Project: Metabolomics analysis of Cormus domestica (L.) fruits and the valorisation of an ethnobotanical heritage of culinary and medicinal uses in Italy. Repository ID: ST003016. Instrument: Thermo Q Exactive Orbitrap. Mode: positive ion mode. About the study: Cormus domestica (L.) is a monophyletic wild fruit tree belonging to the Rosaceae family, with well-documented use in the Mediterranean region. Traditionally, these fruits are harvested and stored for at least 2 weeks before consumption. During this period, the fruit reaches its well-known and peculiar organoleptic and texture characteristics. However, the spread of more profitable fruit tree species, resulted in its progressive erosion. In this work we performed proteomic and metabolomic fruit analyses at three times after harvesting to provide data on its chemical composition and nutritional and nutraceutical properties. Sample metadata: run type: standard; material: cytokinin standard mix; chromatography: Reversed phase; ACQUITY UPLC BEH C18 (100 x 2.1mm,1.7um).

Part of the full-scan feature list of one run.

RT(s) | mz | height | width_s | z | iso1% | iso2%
769 | 243.287 | 3.0e5 | 2 | - | - | -
769 | 250.992 | 3.0e5 | 2 | - | - | -
769 | 305.245 | 2.9e5 | 2 | - | - | -
770 | 141.958 | 1.5e6 | 9 | - | - | -
770 | 236.907 | 7.1e5 | 22 | - | - | -
770 | 115.075 | 3.8e5 | 9 | - | - | -
770 | 255.120 | 5.1e5 | 108 | - | - | -
770 | 307.977 | 3.3e5 | 5 | - | - | -
770 | 880.744 | 1.4e6 | 17 | - | - | -
770 | 450.860 | 8.5e5 | 82 | - | - | -
770 | 156.954 | 5.4e5 | 65 | - | - | -
770 | 314.931 | 3.4e5 | 3 | - | - | -
770 | 143.031 | 3.3e5 | 6 | - | - | -
770 | 108.926 | 3.0e5 | 7 | - | - | -
770 | 919.735 | 3.5e5 | 5 | - | - | -
770 | 285.131 | 3.0e5 | 2 | - | - | -
771 | 116.982 | 7.3e5 | 4 | - | - | -
771 | 165.988 | 3.4e5 | 6 | - | - | -
771 | 130.964 | 3.3e5 | 8 | - | - | -
771 | 245.129 | 3.2e5 | 5 | - | - | -
771 | 192.979 | 3.1e5 | 2 | - | - | -
771 | 100.076 | 2.8e5 | 3 | - | - | -
771 | 172.988 | 6.2e5 | 3 | - | - | -
771 | 338.166 | 2.7e5 | 2 | - | - | -
772 | 215.125 | 7.5e5 | 129 | - | - | -
772 | 74.097 | 4.1e5 | 11 | - | - | -
772 | 298.199 | 3.6e5 | 13 | - | - | -
772 | 159.967 | 3.4e5 | 11 | - | - | -
772 | 152.008 | 3.4e5 | 8 | - | - | -
772 | 494.565 | 3.3e5 | 3 | - | - | -
772 | 74.068 | 3.2e5 | 4 | - | - | -
772 | 155.154 | 4.1e5 | 83 | - | - | -
772 | 299.146 | 3.2e5 | 6 | - | - | -
772 | 152.969 | 3.0e5 | 4 | - | - | -
772 | 362.241 | 2.9e5 | 2 | - | - | -
772 | 304.894 | 8.2e5 | 24 | - | - | -
772 | 104.107 | 3.6e5 | 3 | - | - | -
772 | 168.919 | 3.1e5 | 8 | - | - | -
772 | 281.136 | 3.1e5 | 3 | - | - | -
773 | 129.030 | 2.2e6 | 90 | - | - | -
773 | 881.750 | 6.5e5 | 19 | - | - | -
773 | 896.717 | 3.7e5 | 7 | - | - | -
773 | 278.893 | 3.5e5 | 6 | - | - | -
773 | 130.055 | 3.3e5 | 2 | - | - | -
773 | 170.993 | 3.2e5 | 3 | - | - | -
773 | 879.740 | 2.5e6 | 17 | - | - | -
773 | 327.178 | 9.8e5 | 129 | - | - | -
773 | 231.047 | 6.3e5 | 82 | - | - | -
773 | 395.303 | 4.9e5 | 62 | - | - | -
773 | 167.064 | 3.3e5 | 6 | - | - | -
773 | 90.091 | 3.0e5 | 2 | - | - | -
773 | 249.109 | 2.8e5 | 8 | - | - | -
773 | 172.988 | 8.1e5 | 4 | - | - | -
773 | 159.016 | 4.2e5 | 3 | - | - | -
773 | 378.854 | 3.5e5 | 2 | - | - | -
773 | 83.010 | 3.2e5 | 2 | - | - | -
773 | 282.048 | 3.1e5 | 3 | - | - | -
774 | 183.099 | 5.3e5 | 67 | - | - | -
774 | 161.056 | 5.2e5 | 60 | - | - | -
774 | 322.951 | 3.7e5 | 3 | - | - | -
774 | 302.860 | 3.0e5 | 4 | - | - | -
774 | 304.856 | 3.0e5 | 3 | - | - | -
774 | 289.177 | 3.0e5 | 2 | - | - | -
774 | 200.134 | 1.2e6 | 68 | - | - | -
774 | 143.068 | 4.1e5 | 2 | - | - | -
774 | 440.869 | 4.0e5 | 13 | - | - | -
774 | 172.094 | 3.4e5 | 3 | - | - | -
774 | 146.030 | 3.2e5 | 5 | - | - | -
774 | 98.961 | 3.1e5 | 6 | - | - | -
774 | 129.959 | 3.1e5 | 3 | - | - | -
774 | 606.472 | 2.9e5 | 2 | - | - | -
774 | 97.028 | 3.6e5 | 5 | - | - | -
774 | 202.113 | 3.3e5 | 3 | - | - | -
774 | 271.151 | 3.2e5 | 4 | - | - | -
774 | 379.245 | 3.1e5 | 2 | - | - | -
775 | 139.073 | 9.3e5 | 50 | - | - | -
775 | 215.052 | 3.2e5 | 11 | - | - | -
775 | 267.039 | 3.2e5 | 5 | - | - | -
775 | 171.063 | 5.5e5 | 62 | - | - | -
775 | 155.068 | 4.4e5 | 31 | - | - | -
775 | 152.046 | 7.6e5 | 61 | - | - | -
775 | 155.032 | 3.6e5 | 2 | - | - | -
775 | 124.976 | 2.8e5 | 3 | - | - | -
776 | 183.026 | 3.6e5 | 4 | - | - | -
776 | 104.070 | 3.5e5 | 13 | - | - | -
776 | 591.495 | 6.3e5 | 3 | - | - | -
776 | 307.977 | 3.2e5 | 4 | - | - | -
776 | 859.640 | 5.0e5 | 5 | - | - | -
776 | 171.033 | 3.9e5 | 26 | - | - | -
776 | 283.151 | 3.6e5 | 6 | - | - | -
776 | 83.010 | 3.0e5 | 3 | - | - | -
776 | 352.897 | 3.0e5 | 3 | - | - | -
777 | 181.083 | 1.0e6 | 131 | - | - | -
777 | 147.065 | 4.6e5 | 9 | - | - | -
777 | 622.842 | 3.9e5 | 22 | - | - | -
777 | 338.167 | 3.0e5 | 3 | - | - | -
777 | 237.109 | 1.1e6 | 129 | - | - | -
777 | 186.118 | 5.7e5 | 65 | - | - | -
777 | 186.045 | 4.8e5 | 122 | - | - | -
777 | 153.052 | 3.3e5 | 5 | - | - | -
